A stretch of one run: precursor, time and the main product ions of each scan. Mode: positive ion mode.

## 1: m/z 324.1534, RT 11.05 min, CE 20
TALL [above 20% of base peak]: m/z 55.0540 57.0689 69.0694 81.0679 91.0529 147.0759 152.0061 163.0755 261.1809 324.1518

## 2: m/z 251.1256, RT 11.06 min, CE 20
TALL [above 20% of base peak]: m/z 43.0179 43.0587 57.0330 60.0343 95.0857 108.0507 187.1092 188.1270 209.1120 251.1245

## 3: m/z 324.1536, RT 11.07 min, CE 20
TALL [above 20% of base peak]: m/z 43.0189 44.0486 45.0337 55.0161 67.0542 119.0838 121.0989 168.0130 251.1368 324.1541

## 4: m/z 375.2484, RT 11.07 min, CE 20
TALL [above 20% of base peak]: m/z 375.2465
MEDIUM [5-20%]: m/z 46.0666 55.0228 55.0543 105.0698 121.0983 163.1091 199.1113 357.1697 359.1782

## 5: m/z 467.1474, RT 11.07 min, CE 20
TALL [above 20% of base peak]: m/z 154.1624 256.2120 291.1154 291.1522 291.1878 293.2088 321.1324 387.1337 407.1948 467.1454

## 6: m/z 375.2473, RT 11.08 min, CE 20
TALL [above 20% of base peak]: m/z 53.0391 163.1197 185.1276 269.2224 298.0333 375.2478
MEDIUM [5-20%]: m/z 129.0734 199.0734 249.1083 253.1104

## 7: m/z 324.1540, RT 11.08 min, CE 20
TALL [above 20% of base peak]: m/z 43.0536 61.0384 62.0410 68.0567 114.9908 121.1023 146.0792 150.0608 235.1782 324.1546

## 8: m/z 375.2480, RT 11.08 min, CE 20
TALL [above 20% of base peak]: m/z 70.0639 127.0914 140.0368 375.2496
MEDIUM [5-20%]: m/z 57.0356 121.0626 143.0858 179.0288 202.1663 312.2938

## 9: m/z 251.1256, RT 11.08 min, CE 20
TALL [above 20% of base peak]: m/z 43.0168 45.0321 56.9417 57.0694 67.0531 71.0847 115.0516 180.0069 207.2077 209.1125

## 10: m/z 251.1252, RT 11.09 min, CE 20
TALL [above 20% of base peak]: m/z 55.0181 55.0532 57.0691 67.0539 109.0984 112.9943 123.1154 153.0536 178.0775 209.1134

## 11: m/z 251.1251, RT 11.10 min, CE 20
TALL [above 20% of base peak]: m/z 41.0371 43.0545 55.0539 67.0543 71.0859 95.0854 148.1127 177.1257 184.1239 209.1141

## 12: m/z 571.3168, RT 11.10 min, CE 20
TALL [above 20% of base peak]: m/z 199.1466 217.1611 243.2044 299.2346 300.2436 317.2424 335.2533 481.2150
MEDIUM [5-20%]: m/z 202.1704 225.1615

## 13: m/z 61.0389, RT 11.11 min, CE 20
TALL [above 20% of base peak]: m/z 61.1366

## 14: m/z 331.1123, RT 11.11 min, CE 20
TALL [above 20% of base peak]: m/z 43.0529 115.0517 131.0840 153.1125 157.1019 191.0483 201.0551 213.1638 253.1962 331.1093

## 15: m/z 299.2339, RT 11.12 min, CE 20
TALL [above 20% of base peak]: m/z 41.0386 43.0172 55.0548 67.0534 79.0533 161.1309 281.2238 282.2260 299.2314
MEDIUM [5-20%]: m/z 128.0606

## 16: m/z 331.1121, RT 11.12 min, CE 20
TALL [above 20% of base peak]: m/z 43.0537 124.0465 130.0513 161.1295 168.9270 169.0973 172.0778 213.1361 285.1812 299.2318

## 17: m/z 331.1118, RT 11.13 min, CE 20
TALL [above 20% of base peak]: m/z 55.0537 59.0484 67.0528 71.0844 98.0574 99.0432 162.9046 177.1261 268.1046 331.1089

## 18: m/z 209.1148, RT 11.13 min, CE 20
TALL [above 20% of base peak]: m/z 41.0388 55.9347 57.0318 115.0516 127.0382 169.0973 194.0761
MEDIUM [5-20%]: m/z 41.8179 58.0478 68.4722

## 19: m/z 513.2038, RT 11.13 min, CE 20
TALL [above 20% of base peak]: m/z 45.0337 130.9998 145.9744 165.0884 191.1052 300.2351 335.2460 337.1770 337.2310 513.2057

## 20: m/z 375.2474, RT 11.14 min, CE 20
TALL [above 20% of base peak]: m/z 134.9618 375.2455
MEDIUM [5-20%]: m/z 119.0871 148.1170 151.1080 179.0688 206.1596 321.2413 356.1461 367.4399

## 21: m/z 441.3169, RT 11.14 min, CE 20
TALL [above 20% of base peak]: m/z 45.0339 70.0707 72.0899 159.0285 255.1959 264.2015 265.2081 267.1889 286.1425 315.1776

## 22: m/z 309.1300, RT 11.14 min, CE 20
TALL [above 20% of base peak]: m/z 45.0326 56.0498 67.0540 81.0674 115.0529 119.0477 182.0808 231.1014 235.0909 250.1096

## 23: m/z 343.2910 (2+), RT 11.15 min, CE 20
TALL [above 20% of base peak]: m/z 57.0696 240.2299 241.2335
MEDIUM [5-20%]: m/z 81.0693 86.0932 107.0435 123.0786 129.0694 175.0799 184.0719

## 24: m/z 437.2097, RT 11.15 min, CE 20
TALL [above 20% of base peak]: m/z 119.0855 185.0654 209.1874 217.0322 227.1979 237.1427 261.1814 262.1828 377.0507 437.2073

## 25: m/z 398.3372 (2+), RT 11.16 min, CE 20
TALL [above 20% of base peak]: m/z 57.0698 67.0540 81.0336 104.5391 120.0875 131.0844 180.1387 184.0715 202.0947 233.9870

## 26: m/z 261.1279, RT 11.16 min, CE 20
TALL [above 20% of base peak]: m/z 41.0378 89.9398 122.1026 130.0730 135.9401 141.9575 143.0837 147.1142
MEDIUM [5-20%]: m/z 74.9443 184.9034

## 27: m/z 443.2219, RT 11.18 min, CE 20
TALL [above 20% of base peak]: m/z 71.0861 267.1901 335.2312 443.2213
MEDIUM [5-20%]: m/z 91.0513 123.1168 139.0333 148.0838 241.1381 269.1298

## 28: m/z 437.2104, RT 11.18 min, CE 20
TALL [above 20% of base peak]: m/z 43.0539 105.0686 137.0588 161.0587 171.1137 177.0385 209.1893 217.0339 261.1775 437.2155

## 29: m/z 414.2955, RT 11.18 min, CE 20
TALL [above 20% of base peak]: m/z 41.0400 57.0686 117.0683 125.0604 147.1158 199.1431 203.1776 217.0294 292.1776 414.2896

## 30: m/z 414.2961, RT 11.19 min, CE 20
TALL [above 20% of base peak]: m/z 43.0544 57.0688 67.0528 105.0670 109.1019 123.1170 161.1331 201.1635 340.2687 414.2930

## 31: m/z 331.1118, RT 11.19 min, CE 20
TALL [above 20% of base peak]: m/z 43.0545 55.0193 57.0691 61.0394 163.1475 172.1293 238.0967 253.0977 325.1301 331.1138

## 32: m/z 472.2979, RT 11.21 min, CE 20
TALL [above 20% of base peak]: m/z 279.2334 454.2878 472.3000
MEDIUM [5-20%]: m/z 99.0215 121.0985 149.1307 175.1096 204.1062 221.2239 298.2446

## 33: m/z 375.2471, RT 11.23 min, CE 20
TALL [above 20% of base peak]: m/z 45.0332 69.0337 162.0150 177.1237 183.1167 197.1332 257.1226 258.1055 375.2480
MEDIUM [5-20%]: m/z 171.0417

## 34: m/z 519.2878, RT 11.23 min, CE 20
TALL [above 20% of base peak]: m/z 135.1135 142.0346 162.9964 447.2887 519.2851
MEDIUM [5-20%]: m/z 135.0859 166.0062 184.0729 254.2140 386.0979

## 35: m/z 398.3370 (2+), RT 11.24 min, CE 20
TALL [above 20% of base peak]: m/z 45.0333 55.0552 57.0709 71.0832 107.0841 119.0859 154.0865 271.1536 292.1269 375.3972

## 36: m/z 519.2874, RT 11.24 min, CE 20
TALL [above 20% of base peak]: m/z 72.0808 184.0709 199.0226 343.2229 447.2900 519.2885
MEDIUM [5-20%]: m/z 155.1436 344.2173 351.2488 440.3222

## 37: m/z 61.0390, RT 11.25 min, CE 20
TALL [above 20% of base peak]: m/z 58.1556

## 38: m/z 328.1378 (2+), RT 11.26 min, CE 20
TALL [above 20% of base peak]: m/z 45.0335 99.0789 180.0669 238.1061 257.1138 268.1177 287.1273 289.1227 298.1306 298.6284

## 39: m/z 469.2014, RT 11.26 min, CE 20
TALL [above 20% of base peak]: m/z 45.0324 55.0671 209.1148 293.1486 293.1734 294.2171 295.1793 295.2225 311.9685 451.1894

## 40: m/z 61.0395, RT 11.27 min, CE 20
TALL [above 20% of base peak]: m/z 44.0128 58.3116

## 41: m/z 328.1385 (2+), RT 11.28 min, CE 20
TALL [above 20% of base peak]: m/z 45.0326 189.0952 201.5902 205.9946 208.0963 219.0909 238.1089 268.6198 275.6296 298.1279

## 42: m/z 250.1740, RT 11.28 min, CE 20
TALL [above 20% of base peak]: m/z 53.0393 57.0709 59.0495 65.9751 67.0531 90.9475 147.1165 159.1151 175.1095 177.1240

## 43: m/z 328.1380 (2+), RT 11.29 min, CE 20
TALL [above 20% of base peak]: m/z 45.0337 57.0694 132.9012 168.1393 186.0747 201.0903 248.6123 268.1172 298.1261 298.6276

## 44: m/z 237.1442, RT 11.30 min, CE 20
TALL [above 20% of base peak]: m/z 55.0574 55.9444 67.0544 79.0537 93.0717 145.0133 159.9813 171.1137 193.0640
MEDIUM [5-20%]: m/z 41.0470

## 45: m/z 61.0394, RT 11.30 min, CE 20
TALL [above 20% of base peak]: m/z 53.0024 58.1868

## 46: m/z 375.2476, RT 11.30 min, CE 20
TALL [above 20% of base peak]: m/z 93.0691 114.0528 136.9301 356.3181 375.2462
MEDIUM [5-20%]: m/z 45.9461 122.0928 183.1167 252.1631 313.1691

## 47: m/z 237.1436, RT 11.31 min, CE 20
TALL [above 20% of base peak]: m/z 45.0331 54.0422 55.0537 57.0690 67.0528 151.0369 151.0737 190.1641 191.0615 201.0774

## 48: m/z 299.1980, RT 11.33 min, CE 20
TALL [above 20% of base peak]: m/z 41.0383 53.0378 57.0333 58.0397 81.0334 130.0478 153.0660 212.0844 225.1642 299.1963

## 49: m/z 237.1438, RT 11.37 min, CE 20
TALL [above 20% of base peak]: m/z 43.0535 55.9324 81.0686 127.0208 191.1842
MEDIUM [5-20%]: m/z 208.9373

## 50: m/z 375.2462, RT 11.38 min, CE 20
TALL [above 20% of base peak]: m/z 43.0186 57.0322 59.0604 113.0578 233.0671 375.2472
MEDIUM [5-20%]: m/z 119.9336 133.0655 180.0967 359.2192

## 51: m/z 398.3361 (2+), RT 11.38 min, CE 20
TALL [above 20% of base peak]: m/z 41.0380 43.0538 44.0486 45.0332 57.0703 121.0632 184.0676 262.2451 313.0965 319.1741

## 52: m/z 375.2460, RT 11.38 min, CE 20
TALL [above 20% of base peak]: m/z 375.2479
MEDIUM [5-20%]: m/z 55.0540 85.0259 105.0682 109.0661 232.1679 282.0991 289.1281 294.1876 339.1239

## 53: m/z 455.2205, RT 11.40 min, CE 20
TALL [above 20% of base peak]: m/z 41.0471 44.0487 190.0894 204.0949 217.0132 244.2112 279.1899 401.2403 439.2336 455.2248

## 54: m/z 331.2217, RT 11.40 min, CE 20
TALL [above 20% of base peak]: m/z 43.0546 57.0710 62.9988 79.0513 85.0289 153.0771 189.1296 221.0392 261.2211 271.1286

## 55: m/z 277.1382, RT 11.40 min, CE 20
TALL [above 20% of base peak]: m/z 45.0333 56.9640 61.0373 65.0396 67.0536 69.0692 105.0703 131.9709 158.0705 233.0796

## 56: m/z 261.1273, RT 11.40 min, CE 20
TALL [above 20% of base peak]: m/z 55.0528 83.0198 103.0548 138.0964 161.0959 176.0002 189.0918 245.1327
MEDIUM [5-20%]: m/z 212.0934 217.8080

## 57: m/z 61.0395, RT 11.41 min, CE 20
TALL [above 20% of base peak]: m/z 43.8858

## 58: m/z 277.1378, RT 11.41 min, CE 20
TALL [above 20% of base peak]: m/z 43.0539 55.0542 56.9398 67.0543 69.0708 150.1280 153.9540 217.1219 226.6308 231.1369

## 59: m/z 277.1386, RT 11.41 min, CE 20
TALL [above 20% of base peak]: m/z 41.0379 43.0190 51.9412 55.0554 55.9337 79.0527 95.0855 135.9445 165.0904 183.0592

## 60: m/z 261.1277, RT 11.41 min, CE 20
TALL [above 20% of base peak]: m/z 45.0335 91.0514 117.0680 175.1110 187.1110 197.1362 261.1244
MEDIUM [5-20%]: m/z 54.9109 87.0674 158.0723

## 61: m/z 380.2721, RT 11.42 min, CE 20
TALL [above 20% of base peak]: m/z 57.0686 146.0601 255.2054 380.2758
MEDIUM [5-20%]: m/z 43.0173 73.0270 124.9986 148.0032 255.0999 259.0385

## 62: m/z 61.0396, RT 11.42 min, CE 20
TALL [above 20% of base peak]: m/z 44.9794
MEDIUM [5-20%]: m/z 57.6867 59.0025

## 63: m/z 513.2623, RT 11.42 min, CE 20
TALL [above 20% of base peak]: m/z 43.0536 109.0990 129.0698 148.9866 162.1356 319.1943 337.1760 337.2346 338.2345 513.2625

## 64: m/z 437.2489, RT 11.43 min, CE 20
TALL [above 20% of base peak]: m/z 43.0187 135.1152 136.0482 175.1485 195.9226 199.0191 213.1341 225.1096 235.0773 339.2723

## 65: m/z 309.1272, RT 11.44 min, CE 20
TALL [above 20% of base peak]: m/z 41.0409 43.0547 45.0343 73.0297 79.0538 119.0836 145.1014 149.1324 290.0886 292.1607

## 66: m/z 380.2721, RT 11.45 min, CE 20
TALL [above 20% of base peak]: m/z 43.0167 55.0171 70.0630 119.0833 162.0533 182.0632 186.0909 207.1374 319.2276 380.2737

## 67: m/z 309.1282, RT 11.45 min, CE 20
TALL [above 20% of base peak]: m/z 45.0334 53.0380 55.0550 73.0283 93.0701 117.0680 145.1007 225.1198 235.1864 309.1298

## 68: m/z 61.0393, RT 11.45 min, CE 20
TALL [above 20% of base peak]: m/z 44.4960

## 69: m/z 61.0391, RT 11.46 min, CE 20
TALL [above 20% of base peak]: m/z 50.5530

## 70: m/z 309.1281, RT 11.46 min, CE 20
TALL [above 20% of base peak]: m/z 43.0173 59.0098 128.0606 129.0678 149.1312 150.0898 207.6085 229.0823 292.0909 309.1313

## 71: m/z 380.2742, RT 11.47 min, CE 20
TALL [above 20% of base peak]: m/z 61.0409 95.0166 134.0667 147.1154 191.1423 199.1454 213.1586 319.2245 325.1049 380.2733

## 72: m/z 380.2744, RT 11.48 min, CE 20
TALL [above 20% of base peak]: m/z 319.2242 380.2741
MEDIUM [5-20%]: m/z 43.0178 47.0007 57.0702 231.0988 268.1816 287.2176 301.1428 301.2226

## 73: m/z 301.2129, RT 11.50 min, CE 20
TALL [above 20% of base peak]: m/z 45.0332 56.0463 60.0432 67.0546 115.0524 121.0999 157.0620 201.0464 266.1986 282.2788

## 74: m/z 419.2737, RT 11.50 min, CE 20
TALL [above 20% of base peak]: m/z 61.0433 180.1022 182.0760 233.1147 243.1331 248.0669 249.0391 304.1425 357.4201 419.2764

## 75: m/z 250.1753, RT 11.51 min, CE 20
TALL [above 20% of base peak]: m/z 91.0543 133.0988 135.0801 161.0965 170.9952 177.0545 221.1331 223.1691 234.0659 250.1776

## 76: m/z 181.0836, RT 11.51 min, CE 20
TALL [above 20% of base peak]: m/z 45.0260

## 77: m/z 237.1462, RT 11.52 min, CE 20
TALL [above 20% of base peak]: m/z 41.0370 43.0179 53.0381 55.0552 65.0375 67.0541 135.0807 159.1156 181.0825 182.0888

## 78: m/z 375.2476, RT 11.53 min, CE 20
TALL [above 20% of base peak]: m/z 91.0601 375.2462
MEDIUM [5-20%]: m/z 140.0690 147.0799 226.0874 233.1489 245.1087 309.9727 335.9972 357.1979

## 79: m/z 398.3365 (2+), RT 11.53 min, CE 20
TALL [above 20% of base peak]: m/z 41.0378 85.1005 113.1308 184.0733 185.0767 262.2507 271.1521 275.1941 299.1987 400.2677

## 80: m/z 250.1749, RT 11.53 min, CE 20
TALL [above 20% of base peak]: m/z 55.0532 56.0478 57.0725 93.0699 121.0644 191.0991 250.1735
MEDIUM [5-20%]: m/z 56.0564

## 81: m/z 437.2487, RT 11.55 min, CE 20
TALL [above 20% of base peak]: m/z 55.0544 57.0686 116.0416 117.0665 128.0677 175.0776 199.0191 209.0781 244.1077 293.2099

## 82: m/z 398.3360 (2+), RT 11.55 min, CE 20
TALL [above 20% of base peak]: m/z 43.0532 45.0329 57.0683 73.0284 77.0390 184.0710 203.1789 225.1238 272.1494 377.1596

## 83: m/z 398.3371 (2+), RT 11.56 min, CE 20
TALL [above 20% of base peak]: m/z 41.0385 57.0688 61.0389 67.0529 121.0627 137.1303 165.0887 184.0717 204.1825 321.2094

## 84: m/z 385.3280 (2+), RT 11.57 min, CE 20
TALL [above 20% of base peak]: m/z 43.0538 57.0323 68.0564 69.0715 95.0843 109.0628 133.0987 184.0705 205.1220 265.2687

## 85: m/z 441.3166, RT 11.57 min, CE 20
TALL [above 20% of base peak]: m/z 45.0386 57.0686 69.0681 73.0272 119.0815 121.0620 213.1658 277.2110 299.2008 342.2044

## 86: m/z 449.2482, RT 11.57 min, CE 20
TALL [above 20% of base peak]: m/z 45.0331 55.0543 69.0690 109.0994 117.0701 199.1445 237.9904 255.2085 274.1408 431.2425

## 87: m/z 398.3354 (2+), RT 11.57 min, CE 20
TALL [above 20% of base peak]: m/z 43.0545 55.0529 57.0693 69.0690 128.1056 147.0782 167.0672 184.0707 204.1815 262.2538

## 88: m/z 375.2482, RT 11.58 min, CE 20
TALL [above 20% of base peak]: m/z 375.2448
MEDIUM [5-20%]: m/z 123.0456 162.1330 210.1111 231.1710 240.0849 297.1224 300.0615 305.3136 317.1649

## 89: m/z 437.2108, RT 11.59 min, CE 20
TALL [above 20% of base peak]: m/z 107.0477 111.0759 115.0548 119.0851 182.9237 229.1939 261.1791 265.0205 270.0531 437.2082

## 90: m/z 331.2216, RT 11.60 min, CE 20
TALL [above 20% of base peak]: m/z 41.0408 43.0529 55.0529 60.0450 128.0644 254.1274 331.2198
MEDIUM [5-20%]: m/z 131.0843 203.1034 225.1308

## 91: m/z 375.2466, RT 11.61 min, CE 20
TALL [above 20% of base peak]: m/z 193.1247 375.2484
MEDIUM [5-20%]: m/z 57.0319 67.0532 148.0415 189.0856 191.0878 211.0257 245.0445 283.1460

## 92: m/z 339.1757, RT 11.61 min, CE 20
TALL [above 20% of base peak]: m/z 57.0699 59.0481 73.0286 188.0429 193.1183 216.1454 222.1342 259.1631 286.2220 291.1541

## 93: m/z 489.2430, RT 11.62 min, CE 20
TALL [above 20% of base peak]: m/z 41.0381 109.0998 200.0242 297.1767 311.1616 311.2689 312.2986 315.1861 393.1770 489.2367

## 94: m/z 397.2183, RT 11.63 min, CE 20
TALL [above 20% of base peak]: m/z 41.0382 43.0535 45.0332 55.0541 57.0690 67.0547 69.0697 81.0699 147.1159 203.1781

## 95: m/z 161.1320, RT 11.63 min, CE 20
TALL [above 20% of base peak]: m/z 55.0541 105.0683 126.0465 161.1299
MEDIUM [5-20%]: m/z 151.9941

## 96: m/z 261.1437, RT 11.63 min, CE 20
TALL [above 20% of base peak]: m/z 51.9402 69.9419 93.0688 98.9478 121.9478 261.1428
MEDIUM [5-20%]: m/z 154.9224 180.1638 195.0935

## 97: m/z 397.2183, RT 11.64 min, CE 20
TALL [above 20% of base peak]: m/z 41.0384 43.0536 45.0329 55.0538 69.0699 71.0091 71.0837 81.0734 105.0687 184.0715

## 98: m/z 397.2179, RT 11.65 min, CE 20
TALL [above 20% of base peak]: m/z 41.0390 43.0539 45.0334 57.0696 69.0695 81.0686 107.0849 147.1153 177.1609 203.1780

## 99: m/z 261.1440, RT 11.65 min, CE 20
TALL [above 20% of base peak]: m/z 41.0407 43.0178 46.9942 119.0163 135.9427 148.9881
MEDIUM [5-20%]: m/z 198.2144

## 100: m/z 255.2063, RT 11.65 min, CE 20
TALL [above 20% of base peak]: m/z 45.0352 55.0553 57.0700 65.0363 67.0529 81.0688 133.1034 186.0982 209.1528 255.2063

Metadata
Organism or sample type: Homo sapiens
Acquired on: Bruker TIMS tof MS
Run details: extract: FASP residue (concentrate); material: urine; chromatography: Reversed phase; Bruker Intensity Solo 1.8 C18-2 (2.1 × 100 mm 1.8 μm 90 Å)
Project: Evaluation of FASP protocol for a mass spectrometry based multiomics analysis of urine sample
